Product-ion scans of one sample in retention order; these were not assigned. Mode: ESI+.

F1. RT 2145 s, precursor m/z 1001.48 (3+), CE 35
679.225 Th, 7; 823.293 Th, 8; 835.494 Th, 9; 929.537 Th, 7; 963.241 Th, 7; 972.058 Th, 13
983.837 Th, 7; 985.896 Th, 8; 1146.652 Th, 8; 1158.357 Th, 10; 1205.796 Th, 9; 1332.590 Th, 12
1645.951 Th, 8; 1669.780 Th, 7; 1919.472 Th, 12; 1943.361 Th, 89; 1958.475 Th, 39; 1970.837 Th, 26
1980.105 Th, 28; 1988.140 Th, 100; 1990.406 Th, 13; 1996.784 Th, 11

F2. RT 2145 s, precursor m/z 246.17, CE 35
84.909 Th, 20; 187.045 Th, 100; 205.017 Th, 1; 227.981 Th, 2; 231.096 Th, 2

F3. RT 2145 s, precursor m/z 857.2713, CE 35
750.353 Th, 31; 751.341 Th, 20; 809.793 Th, 34; 811.911 Th, 22; 821.722 Th, 22; 827.900 Th, 31
832.447 Th, 43; 838.833 Th, 32; 841.342 Th, 100; 843.629 Th, 25; 844.319 Th, 21

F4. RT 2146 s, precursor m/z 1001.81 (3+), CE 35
906.708 Th, 4; 945.494 Th, 5; 971.921 Th, 5; 973.194 Th, 5; 989.636 Th, 6; 1059.739 Th, 6
1060.632 Th, 4; 1144.278 Th, 5; 1169.867 Th, 4; 1250.531 Th, 4; 1356.905 Th, 5; 1669.719 Th, 5
1889.917 Th, 5; 1953.940 Th, 100; 1959.253 Th, 67; 1964.059 Th, 4; 1968.323 Th, 12; 1971.615 Th, 12
1974.375 Th, 4; 1981.189 Th, 6; 1988.344 Th, 16; 1994.209 Th, 10

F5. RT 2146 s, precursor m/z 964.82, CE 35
313.848 Th, 53; 482.313 Th, 28; 489.518 Th, 8; 507.347 Th, 10; 557.649 Th, 32; 601.563 Th, 7
607.404 Th, 13; 684.580 Th, 19; 710.682 Th, 3; 796.472 Th, 15; 812.973 Th, 16; 849.027 Th, 9
912.047 Th, 100; 920.774 Th, 3; 927.121 Th, 47; 939.961 Th, 77

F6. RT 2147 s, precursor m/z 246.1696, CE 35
84.893 Th, 23; 187.072 Th, 100; 204.959 Th, 1; 228.800 Th, 2; 230.209 Th, 2; 231.097 Th, 1

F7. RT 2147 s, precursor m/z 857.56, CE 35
584.420 Th, 42; 750.390 Th, 42; 818.286 Th, 53; 830.705 Th, 44; 834.523 Th, 52; 838.600 Th, 100
841.168 Th, 82; 843.921 Th, 48; 846.827 Th, 57

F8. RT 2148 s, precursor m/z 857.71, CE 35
750.538 Th, 48; 785.460 Th, 36; 829.119 Th, 32; 832.356 Th, 40; 833.557 Th, 44; 839.144 Th, 21
841.190 Th, 100; 842.436 Th, 36; 844.521 Th, 35; 846.542 Th, 25

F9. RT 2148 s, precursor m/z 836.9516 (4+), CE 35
464.313 Th, 4; 561.433 Th, 15; 664.380 Th, 12; 697.040 Th, 9; 721.036 Th, 10; 745.277 Th, 13
780.703 Th, 5; 808.176 Th, 39; 810.138 Th, 4; 812.564 Th, 6; 871.886 Th, 7; 926.643 Th, 5
928.959 Th, 100; 932.282 Th, 5; 960.763 Th, 19; 961.405 Th, 61; 993.583 Th, 28; 1026.034 Th, 5
1054.369 Th, 6; 1059.818 Th, 4; 1077.295 Th, 23; 1957.087 Th, 22

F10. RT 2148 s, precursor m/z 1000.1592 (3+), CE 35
949.904 Th, 6; 956.875 Th, 7; 959.697 Th, 6; 966.782 Th, 11; 970.869 Th, 20; 971.520 Th, 6
978.672 Th, 21; 1077.374 Th, 6; 1080.284 Th, 15; 1083.570 Th, 100; 1089.418 Th, 7; 1105.254 Th, 7
1107.455 Th, 8; 1155.465 Th, 11; 1157.400 Th, 27; 1177.312 Th, 7; 1205.314 Th, 20; 1223.683 Th, 6
1252.140 Th, 12; 1940.609 Th, 6; 1969.469 Th, 6; 1987.381 Th, 26

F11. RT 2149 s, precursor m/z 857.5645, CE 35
584.299 Th, 36; 642.471 Th, 30; 770.282 Th, 29; 785.438 Th, 72; 808.321 Th, 53; 809.960 Th, 50
815.958 Th, 44; 825.059 Th, 37; 841.205 Th, 100

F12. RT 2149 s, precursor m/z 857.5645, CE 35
711.338 Th, 50; 750.522 Th, 45; 751.596 Th, 46; 785.544 Th, 45; 795.522 Th, 40; 809.890 Th, 48
816.088 Th, 48; 831.336 Th, 40; 833.083 Th, 38; 841.240 Th, 100; 841.884 Th, 49; 845.049 Th, 40
846.715 Th, 64

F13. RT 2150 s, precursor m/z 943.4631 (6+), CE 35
850.380 Th, 11; 860.573 Th, 16; 918.058 Th, 20; 925.024 Th, 16; 928.141 Th, 17; 1002.803 Th, 15
1050.259 Th, 22; 1072.168 Th, 23; 1073.944 Th, 16; 1094.589 Th, 52; 1098.302 Th, 27; 1197.341 Th, 16
1312.786 Th, 19; 1842.254 Th, 12; 1873.883 Th, 100; 1916.989 Th, 14; 1919.762 Th, 18; 1972.620 Th, 45
1979.580 Th, 20; 1981.850 Th, 96; 1984.011 Th, 30; 1989.803 Th, 17

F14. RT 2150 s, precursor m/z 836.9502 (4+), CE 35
664.378 Th, 10; 721.071 Th, 27; 745.099 Th, 12; 780.260 Th, 10; 794.211 Th, 8; 808.202 Th, 24
810.341 Th, 10; 812.639 Th, 14; 928.804 Th, 100; 961.298 Th, 48; 993.290 Th, 36; 1025.514 Th, 10
1026.156 Th, 11; 1053.478 Th, 10; 1077.402 Th, 20; 1864.269 Th, 10; 1906.507 Th, 39; 1914.469 Th, 11
1922.472 Th, 9; 1930.567 Th, 14; 1932.553 Th, 9; 1961.516 Th, 13

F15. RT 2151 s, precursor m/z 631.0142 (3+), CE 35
558.084 Th, 9; 559.069 Th, 9; 565.482 Th, 10; 589.173 Th, 11; 620.070 Th, 10; 622.520 Th, 15
691.564 Th, 12; 699.675 Th, 10; 739.054 Th, 100; 759.604 Th, 10; 780.806 Th, 8; 792.747 Th, 9
837.912 Th, 29; 838.520 Th, 15; 839.240 Th, 16; 847.010 Th, 51; 847.772 Th, 81; 866.963 Th, 11
887.850 Th, 12; 893.809 Th, 9; 1017.849 Th, 9; 1813.633 Th, 9

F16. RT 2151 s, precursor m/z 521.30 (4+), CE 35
413.033 Th, 6; 493.588 Th, 11; 571.298 Th, 16; 571.917 Th, 5; 598.437 Th, 3; 604.309 Th, 5
605.061 Th, 4; 617.647 Th, 3; 620.613 Th, 4; 629.717 Th, 31; 636.580 Th, 7; 637.607 Th, 5
642.720 Th, 72; 643.577 Th, 6; 655.768 Th, 8; 661.798 Th, 100; 662.703 Th, 5; 686.158 Th, 4
1935.758 Th, 9; 1946.986 Th, 5; 1982.745 Th, 4; 1984.268 Th, 14

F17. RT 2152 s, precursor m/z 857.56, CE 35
628.797 Th, 57; 703.783 Th, 52; 750.589 Th, 33; 765.562 Th, 41; 772.348 Th, 100; 781.480 Th, 41
785.285 Th, 66; 787.441 Th, 89; 826.873 Th, 71; 829.425 Th, 80; 834.511 Th, 48; 838.898 Th, 73
850.453 Th, 49

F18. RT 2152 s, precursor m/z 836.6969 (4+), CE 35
561.306 Th, 18; 664.179 Th, 10; 721.473 Th, 17; 769.881 Th, 10; 773.155 Th, 9; 794.339 Th, 9
801.390 Th, 15; 808.241 Th, 36; 810.291 Th, 10; 812.682 Th, 11; 928.991 Th, 100; 961.113 Th, 60
961.784 Th, 17; 993.815 Th, 28; 1026.001 Th, 13; 1077.859 Th, 12; 1784.670 Th, 46; 1883.767 Th, 13
1962.426 Th, 22; 1964.093 Th, 8; 1977.367 Th, 7; 1981.435 Th, 12

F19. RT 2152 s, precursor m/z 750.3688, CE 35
488.029 Th, 67; 497.576 Th, 85; 635.132 Th, 64; 673.468 Th, 74; 679.527 Th, 54; 694.171 Th, 79
701.552 Th, 66; 706.644 Th, 85; 730.265 Th, 65; 735.900 Th, 100

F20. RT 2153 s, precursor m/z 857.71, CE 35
738.751 Th, 25; 776.143 Th, 26; 796.776 Th, 21; 816.003 Th, 22; 825.240 Th, 23; 833.068 Th, 100
838.496 Th, 67; 841.378 Th, 67; 847.683 Th, 27

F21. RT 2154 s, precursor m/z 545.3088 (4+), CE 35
384.317 Th, 5; 393.260 Th, 13; 398.362 Th, 16; 407.249 Th, 19; 450.188 Th, 6; 456.080 Th, 52
536.504 Th, 86; 537.413 Th, 6; 634.725 Th, 4; 643.436 Th, 5; 674.591 Th, 20; 683.482 Th, 100
684.117 Th, 34; 700.432 Th, 8; 795.519 Th, 11; 813.546 Th, 14; 942.595 Th, 4; 943.623 Th, 4
1808.655 Th, 4; 1844.898 Th, 5; 1956.942 Th, 4; 1983.830 Th, 4

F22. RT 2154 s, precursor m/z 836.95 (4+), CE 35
464.375 Th, 8; 664.193 Th, 8; 720.883 Th, 13; 745.242 Th, 12; 779.806 Th, 6; 780.679 Th, 10
808.131 Th, 38; 812.517 Th, 9; 926.750 Th, 6; 928.892 Th, 100; 941.025 Th, 7; 960.869 Th, 30
961.483 Th, 40; 993.303 Th, 28; 993.965 Th, 7; 1025.882 Th, 6; 1059.320 Th, 6; 1077.276 Th, 11
1118.111 Th, 6; 1905.377 Th, 8; 1977.633 Th, 9; 1984.090 Th, 8

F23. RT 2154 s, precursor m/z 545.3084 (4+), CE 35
384.262 Th, 9; 393.342 Th, 4; 398.244 Th, 17; 398.900 Th, 5; 407.264 Th, 9; 449.957 Th, 5
456.154 Th, 29; 532.117 Th, 4; 536.504 Th, 52; 584.528 Th, 3; 585.617 Th, 3; 674.586 Th, 15
683.599 Th, 100; 700.401 Th, 8; 705.989 Th, 4; 795.624 Th, 7; 813.518 Th, 10; 1922.960 Th, 3
1932.151 Th, 4; 1935.940 Th, 3; 1969.881 Th, 6; 1977.968 Th, 4

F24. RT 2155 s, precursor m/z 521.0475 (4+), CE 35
398.800 Th, 4; 413.002 Th, 4; 484.515 Th, 4; 493.310 Th, 6; 533.533 Th, 3; 549.016 Th, 3
550.417 Th, 3; 565.394 Th, 4; 571.238 Th, 24; 604.239 Th, 10; 618.379 Th, 4; 620.537 Th, 2
629.457 Th, 22; 630.169 Th, 15; 636.769 Th, 14; 642.770 Th, 60; 655.353 Th, 5; 656.048 Th, 8
661.709 Th, 100; 824.638 Th, 3; 1961.638 Th, 2; 1999.014 Th, 3

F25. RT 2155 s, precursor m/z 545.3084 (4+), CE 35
341.969 Th, 3; 384.405 Th, 10; 393.239 Th, 16; 398.485 Th, 23; 407.378 Th, 28; 450.237 Th, 4
456.207 Th, 75; 536.540 Th, 97; 537.818 Th, 3; 674.415 Th, 14; 675.088 Th, 8; 675.709 Th, 3
683.483 Th, 100; 684.109 Th, 78; 700.423 Th, 8; 701.526 Th, 4; 795.477 Th, 12; 796.464 Th, 5
813.481 Th, 16; 1928.649 Th, 4; 1957.720 Th, 19; 1979.789 Th, 9

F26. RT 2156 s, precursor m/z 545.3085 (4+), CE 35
384.535 Th, 5; 393.332 Th, 7; 393.935 Th, 2; 398.435 Th, 16; 407.347 Th, 20; 449.991 Th, 6
456.126 Th, 42; 536.490 Th, 56; 584.395 Th, 3; 674.629 Th, 18; 682.321 Th, 3; 683.607 Th, 100
684.607 Th, 3; 700.401 Th, 9; 795.541 Th, 7; 813.399 Th, 8; 814.570 Th, 2; 1935.200 Th, 8
1951.000 Th, 2; 1973.695 Th, 9; 1990.336 Th, 5; 1994.245 Th, 13

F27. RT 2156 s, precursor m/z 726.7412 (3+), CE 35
436.015 Th, 36; 486.716 Th, 22; 584.666 Th, 50; 646.529 Th, 17; 674.768 Th, 39; 683.691 Th, 83
712.380 Th, 32; 715.236 Th, 35; 768.629 Th, 19; 813.426 Th, 72; 814.519 Th, 20; 847.686 Th, 27
870.591 Th, 100; 871.586 Th, 32; 961.283 Th, 24; 971.631 Th, 31; 972.614 Th, 17; 1011.577 Th, 38
1012.616 Th, 17; 1016.755 Th, 37; 1025.896 Th, 44; 1167.755 Th, 27

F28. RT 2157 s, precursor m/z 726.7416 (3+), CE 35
436.017 Th, 33; 584.679 Th, 46; 683.620 Th, 41; 684.347 Th, 28; 712.453 Th, 19; 768.897 Th, 16
813.489 Th, 31; 814.506 Th, 24; 838.852 Th, 15; 847.743 Th, 24; 870.556 Th, 100; 871.695 Th, 28
971.591 Th, 25; 1011.578 Th, 30; 1012.609 Th, 25; 1016.759 Th, 23; 1025.832 Th, 20; 1308.627 Th, 20
1945.010 Th, 30; 1960.183 Th, 18; 1988.640 Th, 32; 1993.071 Th, 21

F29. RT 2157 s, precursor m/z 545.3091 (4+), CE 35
393.311 Th, 5; 398.319 Th, 16; 407.351 Th, 15; 450.303 Th, 4; 456.041 Th, 36; 533.838 Th, 3
535.573 Th, 3; 536.495 Th, 56; 584.340 Th, 4; 639.912 Th, 3; 674.575 Th, 22; 683.584 Th, 100
700.480 Th, 5; 795.529 Th, 10; 813.467 Th, 12; 942.598 Th, 4; 1845.514 Th, 3; 1957.630 Th, 4
1974.634 Th, 3; 1977.344 Th, 13; 1981.225 Th, 3; 1990.516 Th, 28

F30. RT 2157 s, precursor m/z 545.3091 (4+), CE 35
384.460 Th, 6; 393.476 Th, 13; 398.442 Th, 20; 407.416 Th, 21; 450.117 Th, 7; 456.160 Th, 53
457.789 Th, 2; 536.565 Th, 77; 537.527 Th, 2; 584.693 Th, 2; 674.720 Th, 17; 683.474 Th, 77
684.097 Th, 53; 685.351 Th, 3; 700.527 Th, 7; 795.498 Th, 9; 796.675 Th, 3; 813.444 Th, 10
814.520 Th, 3; 1987.454 Th, 3; 1989.266 Th, 100; 1990.539 Th, 5

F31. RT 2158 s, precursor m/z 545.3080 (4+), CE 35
384.410 Th, 4; 393.245 Th, 6; 398.441 Th, 10; 407.346 Th, 21; 450.282 Th, 5; 456.152 Th, 40
536.561 Th, 58; 584.352 Th, 5; 674.537 Th, 15; 683.617 Th, 100; 684.617 Th, 6; 700.500 Th, 6
795.416 Th, 9; 796.603 Th, 3; 813.527 Th, 8; 814.531 Th, 3; 1812.772 Th, 54; 1841.850 Th, 6
1903.625 Th, 18; 1929.526 Th, 12; 1983.803 Th, 6; 1986.518 Th, 88

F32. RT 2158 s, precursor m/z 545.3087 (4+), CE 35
384.311 Th, 2; 393.312 Th, 5; 398.457 Th, 18; 407.277 Th, 19; 450.002 Th, 3; 456.066 Th, 36
471.233 Th, 3; 506.674 Th, 3; 529.938 Th, 4; 536.418 Th, 49; 674.463 Th, 12; 682.414 Th, 4
683.557 Th, 100; 700.428 Th, 5; 795.493 Th, 7; 813.467 Th, 9; 942.690 Th, 2; 1733.853 Th, 3
1935.763 Th, 3; 1978.617 Th, 7; 1981.489 Th, 3; 1988.587 Th, 3

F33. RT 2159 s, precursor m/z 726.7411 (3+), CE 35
486.576 Th, 16; 575.577 Th, 15; 584.583 Th, 16; 683.405 Th, 25; 684.007 Th, 16; 714.851 Th, 27
795.652 Th, 13; 813.543 Th, 24; 847.826 Th, 12; 870.657 Th, 35; 871.636 Th, 13; 971.727 Th, 15
1011.572 Th, 20; 1016.818 Th, 12; 1025.824 Th, 14; 1948.216 Th, 100; 1955.785 Th, 19; 1961.960 Th, 13
1965.838 Th, 25; 1976.368 Th, 13; 1995.431 Th, 38; 1998.022 Th, 15

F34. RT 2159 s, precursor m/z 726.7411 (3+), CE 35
435.994 Th, 58; 486.519 Th, 42; 584.655 Th, 70; 674.648 Th, 39; 682.406 Th, 22; 683.656 Th, 60
714.398 Th, 28; 715.428 Th, 38; 813.535 Th, 56; 814.418 Th, 25; 870.646 Th, 100; 871.679 Th, 38
971.592 Th, 33; 1011.588 Th, 54; 1016.734 Th, 32; 1025.813 Th, 37; 1843.718 Th, 34; 1926.324 Th, 33
1973.375 Th, 36; 1990.826 Th, 48; 1996.644 Th, 47; 1999.736 Th, 27

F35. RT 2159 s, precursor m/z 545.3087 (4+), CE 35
384.517 Th, 11; 393.369 Th, 14; 394.011 Th, 4; 398.419 Th, 15; 407.230 Th, 26; 456.199 Th, 68
536.572 Th, 100; 537.500 Th, 4; 674.718 Th, 21; 683.405 Th, 74; 684.049 Th, 65; 700.413 Th, 4
795.484 Th, 10; 796.373 Th, 5; 813.622 Th, 10; 814.643 Th, 5; 1931.391 Th, 22; 1935.648 Th, 20
1950.321 Th, 14; 1953.976 Th, 6; 1969.070 Th, 4; 1990.758 Th, 13

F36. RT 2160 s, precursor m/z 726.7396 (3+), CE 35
435.974 Th, 13; 584.649 Th, 41; 674.639 Th, 15; 683.703 Th, 36; 712.389 Th, 14; 715.007 Th, 18
715.726 Th, 8; 795.546 Th, 8; 813.482 Th, 30; 847.847 Th, 15; 870.579 Th, 46; 871.685 Th, 17
961.912 Th, 8; 971.761 Th, 17; 1011.605 Th, 23; 1016.978 Th, 18; 1025.864 Th, 11; 1167.682 Th, 8
1915.334 Th, 10; 1970.062 Th, 12; 1987.986 Th, 14; 1997.005 Th, 100

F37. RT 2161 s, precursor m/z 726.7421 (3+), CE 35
486.972 Th, 51; 524.211 Th, 22; 584.875 Th, 59; 684.244 Th, 41; 715.235 Th, 39; 792.227 Th, 25
813.601 Th, 37; 870.706 Th, 47; 903.801 Th, 21; 961.637 Th, 24; 971.688 Th, 53; 1011.463 Th, 100
1012.671 Th, 28; 1025.831 Th, 25; 1167.755 Th, 37; 1917.387 Th, 42; 1929.374 Th, 26; 1978.665 Th, 34
1981.203 Th, 40; 1986.163 Th, 25; 1988.924 Th, 25; 1996.567 Th, 50

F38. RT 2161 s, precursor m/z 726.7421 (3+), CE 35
486.640 Th, 4; 584.610 Th, 8; 674.528 Th, 4; 683.489 Th, 8; 684.154 Th, 5; 709.629 Th, 7
715.145 Th, 6; 789.148 Th, 5; 813.386 Th, 8; 847.658 Th, 4; 870.669 Th, 13; 871.849 Th, 5
971.594 Th, 4; 1011.688 Th, 4; 1016.942 Th, 8; 1026.173 Th, 6; 1956.077 Th, 29; 1959.970 Th, 9
1972.988 Th, 14; 1974.246 Th, 5; 1990.650 Th, 10; 1997.660 Th, 100

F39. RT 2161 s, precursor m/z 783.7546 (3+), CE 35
367.319 Th, 15; 561.524 Th, 21; 562.321 Th, 12; 662.082 Th, 19; 694.034 Th, 9; 740.173 Th, 13
745.597 Th, 42; 867.126 Th, 10; 891.817 Th, 12; 895.188 Th, 81; 896.189 Th, 17; 943.536 Th, 24
944.266 Th, 40; 992.366 Th, 44; 1041.010 Th, 35; 1118.429 Th, 40; 1895.362 Th, 12; 1916.742 Th, 9
1947.777 Th, 36; 1969.726 Th, 18; 1987.186 Th, 17; 1992.737 Th, 100

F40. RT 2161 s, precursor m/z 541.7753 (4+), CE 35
273.706 Th, 5; 475.292 Th, 14; 480.252 Th, 3; 484.473 Th, 13; 496.713 Th, 6; 525.013 Th, 12
525.875 Th, 5; 528.557 Th, 13; 532.850 Th, 22; 552.036 Th, 3; 558.098 Th, 13; 622.123 Th, 4
645.781 Th, 19; 684.213 Th, 3; 687.272 Th, 10; 694.451 Th, 8; 744.723 Th, 100; 801.151 Th, 36
1860.835 Th, 8; 1955.390 Th, 4; 1968.917 Th, 4; 1979.618 Th, 4

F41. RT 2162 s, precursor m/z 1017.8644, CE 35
775.623 Th, 26; 838.137 Th, 100; 904.912 Th, 81; 908.432 Th, 25; 926.417 Th, 28; 948.748 Th, 80
958.453 Th, 34

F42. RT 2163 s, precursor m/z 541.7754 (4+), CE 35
387.904 Th, 5; 475.464 Th, 16; 484.449 Th, 14; 496.656 Th, 15; 523.427 Th, 6; 524.364 Th, 5
525.041 Th, 16; 528.642 Th, 11; 532.787 Th, 26; 533.491 Th, 8; 552.182 Th, 7; 558.185 Th, 16
626.674 Th, 6; 640.148 Th, 5; 641.294 Th, 5; 645.816 Th, 33; 684.357 Th, 15; 687.063 Th, 10
694.762 Th, 13; 744.638 Th, 100; 745.441 Th, 8; 801.230 Th, 50

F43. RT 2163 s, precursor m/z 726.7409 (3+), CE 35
436.067 Th, 43; 486.441 Th, 50; 584.649 Th, 37; 683.487 Th, 45; 684.159 Th, 36; 709.286 Th, 32
712.040 Th, 42; 714.894 Th, 44; 813.530 Th, 44; 814.628 Th, 27; 847.899 Th, 34; 848.585 Th, 38
870.628 Th, 100; 871.602 Th, 58; 971.676 Th, 37; 1011.651 Th, 29; 1016.864 Th, 29; 1026.249 Th, 29
1957.641 Th, 37; 1983.011 Th, 38; 1994.404 Th, 44; 1996.524 Th, 53

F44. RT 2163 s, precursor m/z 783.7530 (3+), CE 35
367.308 Th, 6; 464.387 Th, 11; 561.504 Th, 15; 629.455 Th, 13; 661.721 Th, 14; 722.187 Th, 7
726.562 Th, 8; 745.517 Th, 42; 756.249 Th, 6; 895.280 Th, 100; 922.781 Th, 7; 943.777 Th, 65
991.927 Th, 12; 992.622 Th, 13; 1040.547 Th, 10; 1117.929 Th, 30; 1871.703 Th, 37; 1895.442 Th, 12
1946.307 Th, 12; 1978.469 Th, 18; 1985.474 Th, 33; 1988.383 Th, 93

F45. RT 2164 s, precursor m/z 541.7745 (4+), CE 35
426.066 Th, 6; 475.457 Th, 10; 484.551 Th, 11; 496.625 Th, 8; 524.862 Th, 17; 528.452 Th, 10
529.798 Th, 5; 532.336 Th, 7; 532.966 Th, 20; 552.143 Th, 6; 558.088 Th, 9; 644.139 Th, 8
645.792 Th, 34; 646.804 Th, 7; 678.516 Th, 12; 684.371 Th, 20; 686.936 Th, 8; 694.475 Th, 6
744.578 Th, 100; 801.095 Th, 21; 1803.884 Th, 61; 1882.163 Th, 50

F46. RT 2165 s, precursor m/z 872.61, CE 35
347.633 Th, 15; 676.433 Th, 16; 729.594 Th, 59; 752.709 Th, 18; 788.979 Th, 49; 793.461 Th, 24
808.015 Th, 12; 809.353 Th, 22; 812.877 Th, 98; 830.210 Th, 54; 855.708 Th, 100

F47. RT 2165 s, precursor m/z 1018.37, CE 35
627.565 Th, 19; 677.388 Th, 38; 783.921 Th, 19; 809.433 Th, 45; 819.954 Th, 31; 851.444 Th, 34
900.121 Th, 100

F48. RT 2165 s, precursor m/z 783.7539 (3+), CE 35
367.266 Th, 7; 464.224 Th, 11; 561.477 Th, 18; 661.570 Th, 12; 672.880 Th, 8; 694.040 Th, 12
745.544 Th, 47; 747.949 Th, 12; 773.978 Th, 7; 891.933 Th, 8; 895.208 Th, 100; 943.685 Th, 60
992.011 Th, 25; 992.634 Th, 22; 1040.924 Th, 26; 1117.870 Th, 32; 1625.423 Th, 7; 1950.391 Th, 25
1966.348 Th, 13; 1977.958 Th, 19; 1988.273 Th, 15; 1994.223 Th, 19

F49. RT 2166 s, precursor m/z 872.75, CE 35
624.343 Th, 8; 708.836 Th, 7; 753.286 Th, 17; 782.556 Th, 7; 793.332 Th, 52; 811.957 Th, 10
812.783 Th, 100; 819.278 Th, 6; 823.019 Th, 14; 828.162 Th, 11; 840.649 Th, 9; 849.298 Th, 8
853.710 Th, 17; 854.447 Th, 6; 855.877 Th, 29; 856.509 Th, 6; 861.289 Th, 7

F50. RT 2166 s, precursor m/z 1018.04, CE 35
743.452 Th, 43; 812.844 Th, 59; 887.280 Th, 69; 902.500 Th, 50; 917.520 Th, 40; 958.546 Th, 33
961.394 Th, 100; 974.208 Th, 34; 983.424 Th, 43; 1002.367 Th, 49; 1006.367 Th, 33

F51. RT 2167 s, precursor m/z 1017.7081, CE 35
693.087 Th, 12; 812.695 Th, 100; 834.749 Th, 14; 843.146 Th, 14; 844.134 Th, 14; 870.275 Th, 13
886.661 Th, 22; 899.861 Th, 11; 904.091 Th, 14; 945.260 Th, 31; 961.177 Th, 34; 963.280 Th, 15
979.145 Th, 20; 983.616 Th, 16; 986.296 Th, 15; 988.884 Th, 17

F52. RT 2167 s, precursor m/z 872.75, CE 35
514.965 Th, 10; 575.420 Th, 7; 708.885 Th, 20; 710.722 Th, 9; 741.163 Th, 7; 793.206 Th, 20
812.873 Th, 100; 829.307 Th, 7; 835.296 Th, 7; 838.751 Th, 12; 842.425 Th, 11; 847.896 Th, 15
855.591 Th, 18; 856.397 Th, 19

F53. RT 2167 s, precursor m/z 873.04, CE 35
677.800 Th, 3; 697.295 Th, 5; 697.978 Th, 3; 753.027 Th, 4; 756.850 Th, 3; 768.986 Th, 3
793.341 Th, 29; 811.014 Th, 6; 812.918 Th, 100; 814.644 Th, 4; 826.792 Th, 4; 837.874 Th, 2
844.790 Th, 3; 848.151 Th, 6; 853.494 Th, 3; 854.507 Th, 2; 855.942 Th, 27

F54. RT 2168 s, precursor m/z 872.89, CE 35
697.388 Th, 4; 709.263 Th, 2; 750.525 Th, 3; 793.297 Th, 34; 794.170 Th, 3; 794.913 Th, 3
811.088 Th, 4; 812.836 Th, 100; 827.099 Th, 5; 844.282 Th, 6; 846.817 Th, 6; 848.836 Th, 4
853.677 Th, 6; 855.684 Th, 20; 857.948 Th, 3

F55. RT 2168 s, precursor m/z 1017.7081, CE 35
812.686 Th, 100; 870.402 Th, 21; 900.424 Th, 38; 926.525 Th, 21; 933.907 Th, 22; 943.055 Th, 23
945.448 Th, 24; 961.511 Th, 35; 974.348 Th, 20; 979.138 Th, 30; 986.202 Th, 52; 989.208 Th, 59
990.994 Th, 43; 994.663 Th, 24; 1005.595 Th, 30; 1006.513 Th, 21

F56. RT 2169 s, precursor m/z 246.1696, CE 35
84.903 Th, 24; 144.171 Th, 1; 187.069 Th, 100; 204.801 Th, 2; 228.148 Th, 1

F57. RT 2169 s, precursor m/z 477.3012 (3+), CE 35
183.015 Th, 2; 211.036 Th, 4; 407.501 Th, 5; 439.892 Th, 24; 462.891 Th, 2; 506.546 Th, 1
512.512 Th, 2; 562.139 Th, 1; 610.693 Th, 100; 611.536 Th, 3; 648.531 Th, 2; 659.107 Th, 2
924.973 Th, 1

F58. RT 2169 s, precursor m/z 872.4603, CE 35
753.850 Th, 6; 757.341 Th, 3; 789.027 Th, 5; 793.283 Th, 49; 795.575 Th, 4; 812.834 Th, 100
844.480 Th, 4; 855.998 Th, 17; 858.673 Th, 4; 859.565 Th, 5

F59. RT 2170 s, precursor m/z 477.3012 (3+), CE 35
183.034 Th, 2; 211.070 Th, 3; 407.514 Th, 8; 439.889 Th, 26; 463.029 Th, 2; 610.662 Th, 100
611.541 Th, 11; 612.177 Th, 2; 648.470 Th, 1; 659.262 Th, 2; 924.582 Th, 1

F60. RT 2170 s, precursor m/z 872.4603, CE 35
697.470 Th, 15; 753.363 Th, 9; 776.622 Th, 6; 793.427 Th, 39; 800.535 Th, 6; 811.226 Th, 7
812.642 Th, 100; 813.485 Th, 6; 824.208 Th, 9; 835.394 Th, 6; 839.959 Th, 10; 855.678 Th, 18
857.155 Th, 5; 860.147 Th, 11; 861.342 Th, 5; 862.817 Th, 9

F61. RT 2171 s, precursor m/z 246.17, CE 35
168.992 Th, 1; 186.950 Th, 100; 228.012 Th, 1

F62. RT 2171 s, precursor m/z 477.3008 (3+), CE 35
183.129 Th, 1; 211.070 Th, 4; 407.508 Th, 6; 439.833 Th, 26; 459.284 Th, 1; 462.923 Th, 1
512.784 Th, 1; 562.169 Th, 2; 610.687 Th, 100; 611.591 Th, 3; 924.723 Th, 1

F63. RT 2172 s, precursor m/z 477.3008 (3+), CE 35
183.065 Th, 1; 211.092 Th, 5; 407.494 Th, 7; 439.894 Th, 23; 462.897 Th, 2; 463.591 Th, 1
506.283 Th, 1; 512.559 Th, 2; 513.555 Th, 1; 562.094 Th, 2; 610.680 Th, 100; 611.612 Th, 11
612.731 Th, 1; 924.672 Th, 2

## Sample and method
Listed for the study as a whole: food metagenome, blank sample
Mass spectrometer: LTQ-FT (Thermo Fisher Scientific)
Sample: food: Pork sausage Vienna; organism: food metagenome
Study: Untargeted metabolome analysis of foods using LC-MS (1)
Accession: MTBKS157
